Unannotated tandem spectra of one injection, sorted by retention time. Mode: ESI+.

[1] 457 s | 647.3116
337.101;100|527.391;93|287.144;45|528.403;39|265.097;28|543.383;28|626.483;26|644.519;26|643.516;25|195.060;24|567.456;23|124.084;22|141.115;22|239.087;22

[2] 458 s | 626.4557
545.401;100|546.401;44|283.262;18|284.261;12|547.402;12|415.247;12|609.455;11|157.103;8|91.056;8|295.193;8|501.375;7|255.190;7|284.306;7|309.193;7

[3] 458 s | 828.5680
309.277;100|310.280;23|811.578;13|311.285;8|812.578;6|133.084;4|177.110;4|309.187;3

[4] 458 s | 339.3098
337.102;100|257.244;23|321.311;13|303.302;9|275.254;8|239.233;8|109.099;8|121.101;8|322.317;6|240.234;5|135.116;4|247.237;4|139.106;4|304.303;4

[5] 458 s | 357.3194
163.074;100|105.032;21|321.315;20|303.303;19|167.137;10|233.224;9|195.174;9|163.143;8|191.176;8|135.118;8|153.121;7|322.317;7|95.085;7|97.099;7

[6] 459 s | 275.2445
257.245;100|258.251;17|103.074;10|191.170;7|237.221;7|131.105;5|173.153;5|215.193;5|125.094;4|219.216;4|273.170;3|233.213;3

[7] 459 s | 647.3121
337.102;100|527.390;48|568.466;41|379.315;39|644.423;34|625.434;32|645.433;29|337.229;29|250.116;25|608.429;25|399.331;24|528.394;23|395.225;22|439.361;22

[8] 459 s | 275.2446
257.246;100|258.249;31|117.088;7|201.182;7|103.074;6|159.136;6|131.106;4|173.157;3|219.209;3|273.291;3|104.091;3|115.076;3

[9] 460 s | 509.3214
239.232;100|493.404;64|257.244;63|507.360;63|283.173;56|427.344;41|201.156;36|359.300;34|211.130;33|197.073;32|494.413;28|275.256;27|215.140;24|506.353;23

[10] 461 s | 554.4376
537.604;100|538.610;50|133.126;19|177.167;17|327.303;15|283.259;11|221.207;9|265.247;8|539.601;7|299.146;7|328.306;7|449.526;6|395.339;6|111.147;6

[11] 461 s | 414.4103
412.444;100|411.445;68|233.249;64|273.114;57|107.083;55|133.138;55|219.279;53|318.397;53|399.442;53|412.490;53|159.165;51|305.230;51|310.253;51|412.414;51

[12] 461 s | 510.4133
493.721;100|283.352;31|494.725;26|133.169;20|177.223;15|265.329;7|221.277;5|495.729;5|449.666;4

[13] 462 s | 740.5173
723.977;100|724.997;97|177.223;38|337.316;38|513.072;37|119.157;35|219.269;35|472.106;35|550.648;35|171.222;34|452.674;34|578.723;34|223.269;32|721.954;32

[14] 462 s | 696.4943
679.927;100|680.930;76|177.223;25|693.875;22|133.169;21|337.320;20|591.818;20|365.364;16|91.110;16|295.250;14|338.330;13|635.868;13|123.121;13|443.526;13

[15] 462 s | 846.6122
365.371;100|164.181;89|831.139;85|509.660;76|238.227;63|344.384;61|183.146;59|419.503;57|470.651;57|138.144;54|135.169;52|288.330;52|845.108;52|233.217;50

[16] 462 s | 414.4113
396.667;100|397.670;40|187.144;16|181.168;11|213.219;11|107.138;10|355.313;10|158.114;9|99.103;9|175.211;9|173.211;9|378.672;9|188.148;8|355.118;8

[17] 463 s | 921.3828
177.144;100|678.187;44|799.634;30|545.410;27|790.242;26|546.408;25|377.319;24|419.373;23|427.481;22|454.090;21|566.130;21|322.036;19|791.240;19|369.274;18

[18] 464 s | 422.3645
405.355;100|195.121;46|406.358;23|133.085;16|177.110;8|299.293;6|196.122;5|407.363;4

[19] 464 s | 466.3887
449.380;100|239.147;36|450.387;29|133.086;27|299.290;14|177.109;12|413.325;10|425.376;9|383.306;9|240.144;8|405.351;8|151.090;7|451.391;7|425.339;7

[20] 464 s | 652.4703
309.275;100|337.103;80|635.467;49|310.278;23|338.103;16|636.473;15|311.280;10|441.359;9|467.324;8|163.072;7|637.493;7|177.105;6|89.064;6|279.237;6

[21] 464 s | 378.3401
151.095;100|361.330;65|133.084;27|362.331;20|152.097;10|111.116;5|299.295;5|127.145;5|134.087;4|255.272;4|363.333;3

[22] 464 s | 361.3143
163.074;100|105.032;28|151.096;24|164.077;14|133.084;10|106.036;7|107.069;7|239.237;4|225.235;3|134.086;3|218.066;3|153.161;3

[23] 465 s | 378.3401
151.096;100|361.329;65|133.084;38|362.333;18|152.099;7|299.294;5|113.131;3

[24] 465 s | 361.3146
163.074;100|151.095;30|105.033;28|133.084;16|164.077;10|134.089;4|106.036;4|117.088;3

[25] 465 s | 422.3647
405.355;100|195.121;67|133.084;22|406.356;21|177.108;13|339.282;12|340.289;11|151.095;11|196.123;10|299.289;8|407.359;8|341.287;6|362.330;6|404.309;5

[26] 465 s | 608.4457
309.277;100|592.450;21|327.223;21|310.282;20|591.449;16|295.185;13|277.204;8|177.106;7|594.455;7|339.216;6|315.372;6|441.355;6|205.160;5|265.108;5

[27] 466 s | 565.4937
265.251;100|283.261;43|247.240;16|266.254;15|309.277;13|529.497;12|547.505;11|284.265;9|530.498;6|213.183;5|121.099;5|547.422;5|548.511;5|171.136;5

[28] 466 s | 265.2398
247.240;100|121.097;29|149.132;28|135.115;26|151.147;25|107.083;21|167.141;21|177.163;19|109.099;18|163.146;18|248.246;18|153.126;17|97.100;17|111.116;17

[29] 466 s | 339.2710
337.103;100|321.211;9|105.032;5|137.131;4|223.205;4|173.140;4|125.096;4|125.992;4|219.025;4|227.065;4|303.299;4|185.013;4|235.223;4|253.076;4

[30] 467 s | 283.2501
247.240;100|149.131;57|135.114;54|265.251;47|139.110;46|163.146;45|191.177;44|121.099;36|177.161;33|125.094;33|153.125;30|167.140;27|143.106;25|195.173;23

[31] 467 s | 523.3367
309.276;100|521.346;60|521.215;58|310.282;52|504.392;32|489.355;23|200.154;22|311.286;20|315.289;20|325.220;19|507.425;17|177.109;16|211.091;15|277.145;15

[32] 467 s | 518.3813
309.277;100|313.270;56|245.138;49|503.388;39|227.127;28|483.367;24|243.118;17|484.371;16|310.282;15|244.121;14|377.203;12|314.272;12|482.362;11|177.084;11

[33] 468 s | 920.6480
789.989;100|903.655;83|178.091;67|565.965;61|521.346;60|904.666;52|321.924;44|545.940;44|453.951;41|313.307;39|523.348;39|133.086;37|207.112;35|377.195;35

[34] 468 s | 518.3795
313.271;100|227.126;84|245.136;72|483.366;61|484.371;26|314.273;22|125.094;19|309.279;18|228.129;14|481.349;13|244.122;11|485.361;11|482.358;9|189.112;8

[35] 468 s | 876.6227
133.085;100|859.639;74|309.186;64|872.534;51|873.552;49|467.343;42|819.554;39|413.168;35|141.073;33|198.022;33|375.275;33|414.421;33|665.507;32|97.064;31

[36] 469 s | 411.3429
191.174;100|309.280;85|395.367;76|95.086;68|141.110;61|130.049;59|313.194;59|328.222;59|109.097;56|107.082;54|305.237;54|378.409;54|404.229;54|409.261;54

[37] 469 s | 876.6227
859.641;100|860.632;50|133.082;45|339.223;33|523.356;33|861.632;32|465.311;26|355.207;25|459.347;25|845.522;24|423.242;23|145.118;22|337.106;22|588.536;22

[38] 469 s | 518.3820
245.135;100|313.272;95|227.125;89|481.350;65|483.366;64|484.369;31|246.139;25|314.274;22|243.120;17|482.353;15|177.087;11|244.127;11|515.367;9|516.370;9

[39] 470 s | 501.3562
483.364;100|313.269;66|245.138;55|481.349;47|227.126;35|314.275;22|484.366;19|95.086;13|482.358;12|171.097;11|125.096;10|135.078;10|239.233;10|228.129;10

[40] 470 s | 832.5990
816.610;100|815.606;94|521.340;60|522.344;59|523.359;58|133.087;48|817.611;40|269.282;36|491.332;35|501.378;33|300.156;32|437.271;32|117.087;28|211.097;28

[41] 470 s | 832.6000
815.609;100|816.611;90|523.353;61|521.338;44|117.090;38|133.085;37|313.307;34|337.099;31|591.352;25|817.612;25|365.131;22|221.135;22|829.530;22|178.113;21

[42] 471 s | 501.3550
483.366;100|227.126;79|313.270;48|245.137;41|484.372;29|228.130;10|189.111;9|485.370;8|246.138;8|125.095;7|107.085;7|314.272;6|171.101;6|481.354;5

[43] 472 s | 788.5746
771.582;100|772.584;52|177.105;21|309.199;17|313.309;17|365.132;15|265.165;14|773.589;14|785.477;12|133.084;11|337.104;10|161.111;9|283.178;9|417.320;8

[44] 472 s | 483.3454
481.357;100|189.113;97|125.094;69|227.124;69|171.099;64|436.383;64|240.145;62|141.112;59|283.181;48|181.120;43|239.233;43|303.289;43|435.357;43|455.310;43

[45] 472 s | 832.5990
411.355;100|471.349;62|493.339;59|227.123;56|521.348;56|523.360;54|117.068;52|471.815;52|245.137;49|484.374;46|313.265;44|365.142;44|815.537;43|375.225;41

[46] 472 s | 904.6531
173.151;100|115.111;45|231.193;43|465.330;42|289.235;41|523.363;40|233.169;38|253.114;31|348.287;29|175.139;28|361.326;28|513.265;27|290.245;26|342.151;26

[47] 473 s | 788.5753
771.576;100|772.584;54|133.084;33|177.109;30|365.133;29|313.306;20|265.161;18|357.334;15|773.588;14|309.186;12|773.522;12|221.139;12|445.304;12|161.117;11

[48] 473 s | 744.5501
727.553;100|728.552;55|337.104;38|357.336;37|133.084;32|313.305;22|729.554;17|177.109;15|127.146;13|503.295;13|551.437;13|265.163;12|504.316;11|595.473;10

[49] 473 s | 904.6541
173.150;100|231.190;99|115.110;79|495.359;77|887.661;71|289.239;65|581.417;33|290.237;32|433.331;32|217.148;31|411.238;31|888.670;29|232.202;28|545.320;28

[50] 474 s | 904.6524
231.192;100|173.151;76|888.681;28|887.656;27|117.086;27|347.270;26|901.585;26|481.354;20|483.367;20|449.314;20|495.370;20|597.464;19|170.103;18|197.097;18

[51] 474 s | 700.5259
683.527;100|684.532;52|133.084;38|358.335;19|163.072;16|459.268;15|313.307;14|357.335;14|337.104;14|177.109;12|459.277;11|265.160;11|309.187;11|221.137;11

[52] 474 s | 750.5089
746.585;100|337.103;59|747.589;51|748.588;44|115.115;41|173.151;41|231.192;41|207.038;31|214.147;31|243.167;31|455.314;31|141.089;30|473.250;28|748.912;28

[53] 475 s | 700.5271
683.528;100|684.532;47|133.084;25|177.110;18|313.307;17|221.137;16|357.334;13|459.277;9|265.163;8|685.532;8|353.212;7|337.100;6|639.502;6|163.075;4

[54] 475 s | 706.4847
365.133;100|702.558;17|366.137;13|703.563;10|685.534;7|686.533;5|241.218;5|703.453;4|367.139;4|163.073;4|227.209;3|243.099;3|377.346;3

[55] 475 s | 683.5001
366.136;100|313.310;93|221.133;80|177.110;79|265.159;64|357.334;52|365.128;48|133.083;45|680.444;43|178.111;36|269.281;36|461.281;35|227.125;34|367.128;33

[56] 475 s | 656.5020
639.503;100|640.503;59|357.331;28|313.306;27|177.109;23|415.250;17|133.084;15|641.508;15|265.164;13|416.241;13|338.112;11|269.276;9|283.169;9|425.359;8

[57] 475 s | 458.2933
361.329;100|362.331;25|151.095;14|363.332;12|425.332;8|299.288;8|361.292;7|455.335;7|95.084;7|313.226;7|148.864;6|173.131;6|281.287;6|105.066;6

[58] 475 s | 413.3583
411.360;100|395.366;41|396.367;12|201.160;10|159.114;8|107.046;8|131.085;8|161.132;6|128.062;6|312.266;6|327.300;6|117.067;5|118.071;5|125.129;5

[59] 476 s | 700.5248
683.529;100|684.534;31|133.086;27|337.102;20|177.107;19|542.429;17|357.335;16|117.088;13|685.529;13|540.462;12|163.075;11|313.312;11|283.257;11|134.090;10

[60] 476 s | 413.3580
411.361;100|395.365;43|396.370;18|157.103;13|133.096;11|411.307;11|119.084;10|131.084;9|159.114;8|117.068;8|147.119;7|396.452;7|145.097;7|171.142;7

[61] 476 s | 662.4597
659.536;100|658.537;74|642.508;41|133.084;39|660.526;36|641.504;33|625.454;28|659.441;26|334.301;25|145.122;25|482.376;21|209.112;18|381.222;18|607.415;18

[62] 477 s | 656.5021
639.504;100|640.506;38|133.085;31|177.110;23|415.252;21|313.309;17|221.137;17|357.332;10|641.509;8|265.166;7|309.190;6|222.137;5|269.281;5|595.476;5

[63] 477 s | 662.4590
365.129;100|642.505;45|625.431;42|641.503;38|251.163;34|438.461;32|382.099;31|107.047;29|249.260;29|366.850;28|429.272;28|235.137;27|323.217;27|345.231;27

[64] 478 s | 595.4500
133.085;100|371.226;95|177.110;61|313.309;56|265.162;47|221.137;34|357.330;29|161.113;26|314.309;25|551.450;25|327.198;24|267.176;22|309.189;18|372.231;17

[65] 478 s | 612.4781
595.476;100|596.478;28|133.084;14|371.226;13|313.307;9|177.111;9|597.480;9|357.333;8|221.136;6|265.162;4|309.190;3|269.282;3

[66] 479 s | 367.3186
365.133;100|105.069;7|133.098;6|161.133;6|241.193;5|125.130;4|171.117;4|160.118;4|95.084;4|159.114;4|173.130;4|145.100;4|255.205;4|111.117;3

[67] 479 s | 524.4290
507.423;100|508.427;36|283.172;20|509.428;12|133.084;10|177.110;10|313.308;7|357.334;7|265.161;3|284.175;3

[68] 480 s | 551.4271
133.085;100|177.108;99|327.199;95|313.308;77|221.135;59|357.338;38|463.400;30|507.422;27|283.169;23|328.201;23|265.169;22|155.173;20|226.260;20|141.161;18

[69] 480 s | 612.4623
595.475;100|596.481;28|313.305;24|265.160;19|177.104;17|597.471;17|337.099;16|283.260;15|297.238;12|425.332;12|273.154;11|161.131;11|283.175;10|133.085;10

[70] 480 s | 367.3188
365.133;100|159.117;5|124.113;4|147.120;4|209.152;4|139.143;4|220.870;4|361.091;4|238.923;3|261.256;3|142.075;3|175.028;3|187.979;3|145.096;3

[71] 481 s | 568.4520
551.450;100|552.453;32|327.199;25|133.084;18|177.111;17|553.457;11|357.334;10|313.308;9|265.164;7|221.137;6|328.205;6|507.421;5|309.190;5|239.142;4

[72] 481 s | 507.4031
133.084;100|283.173;98|177.110;87|313.310;45|239.148;26|221.137;21|284.172;13|269.283;12|463.398;12|178.110;12|314.311;11|195.119;9|265.156;9|225.256;8

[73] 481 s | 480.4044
463.397;100|464.401;25|239.147;23|133.084;10|177.110;7|313.307;7|465.401;6

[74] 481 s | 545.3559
543.401;100|466.406;94|449.394;91|509.376;84|469.283;75|261.115;72|262.109;72|492.290;72|239.151;69|99.026;66|150.064;66|331.225;66|338.095;66|427.399;66

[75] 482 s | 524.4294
507.424;100|508.426;31|283.173;16|133.085;10|177.110;8|509.430;6|313.309;6|357.333;5|221.138;3

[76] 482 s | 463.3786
239.147;100|133.084;98|177.111;35|313.311;18|225.254;16|151.095;14|141.162;14|221.136;12|269.283;12|240.146;11|419.372;10|134.088;9|178.115;9|169.190;8

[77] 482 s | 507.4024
427.334;100|133.084;94|463.397;86|283.172;74|239.151;54|464.396;43|313.311;34|155.173;33|269.279;28|255.196;25|230.146;24|504.361;24|428.338;23|227.115;22

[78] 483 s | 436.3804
419.371;100|195.121;27|420.374;21|133.085;9|177.111;5

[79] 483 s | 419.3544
195.121;100|133.084;69|177.109;24|151.094;16|127.146;11|196.125;9|155.177;8|225.255;8|313.306;7|107.069;6|141.159;5|134.089;5|117.089;5|269.280;4

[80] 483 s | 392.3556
151.095;100|375.344;97|376.347;30|133.084;25|313.307;9|152.098;8|225.255;5|141.162;4|107.068;4|134.088;3|314.310;3

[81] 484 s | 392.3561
151.095;100|375.345;90|376.347;24|133.084;23|152.098;5|313.306;5|225.255;4

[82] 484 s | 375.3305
151.095;100|133.084;54|152.099;11|107.070;7|141.162;6|313.308;4|113.132;4|155.174;3

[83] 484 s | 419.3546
195.121;100|133.084;65|177.111;36|151.093;35|313.306;18|375.346;12|196.123;12|127.145;12|225.255;11|111.112;11|357.335;9|134.087;8|405.353;8|117.089;6

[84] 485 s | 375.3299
151.095;100|133.084;39|152.097;15|141.163;13|357.203;7|113.131;7|134.893;7|188.995;6|225.256;6|334.919;6|111.116;6|243.103;6|95.087;6|98.063;6

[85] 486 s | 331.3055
107.069;100|149.059;90|150.062;19|105.032;13|331.310;13|127.148;6|141.163;6|155.175;6|269.202;6|89.058;6|108.075;6|143.104;6|169.195;6|191.177;6

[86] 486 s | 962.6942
289.232;100|173.153;95|231.195;83|347.275;82|946.702;60|115.109;54|174.157;54|529.274;44|945.700;44|227.128;42|463.352;36|159.143;31|500.387;31|563.387;31

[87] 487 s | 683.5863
353.299;100|366.138;23|337.110;19|339.112;18|354.309;15|680.449;13|365.134;12|155.123;12|161.131;11|207.135;11|147.112;10|171.118;9|295.083;9|351.175;9

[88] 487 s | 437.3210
419.373;100|145.099;97|239.145;84|420.374;76|195.123;73|123.115;65|173.132;63|213.126;55|135.078;45|199.144;45|391.342;45|407.298;45|107.086;44|283.208;44

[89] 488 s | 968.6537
964.738;100|965.739;83|963.726;78|505.341;62|115.112;49|966.703;43|441.379;40|236.150;33|173.099;32|506.361;32|965.677;32|966.762;32|117.090;31|145.095;30

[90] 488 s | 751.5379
337.102;100|233.170;89|749.483;73|173.149;65|231.193;60|353.302;59|365.126;54|745.548;52|748.514;52|312.336;49|311.287;48|175.134;44|416.293;44|283.264;41

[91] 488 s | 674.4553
401.213;100|383.203;64|365.134;49|639.444;45|213.110;37|227.124;35|640.450;33|483.368;29|402.219;27|125.092;24|469.354;23|384.210;23|484.374;22|657.464;18

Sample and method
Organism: Homo sapiens
Instrument: maXis
Material: skin swab
Data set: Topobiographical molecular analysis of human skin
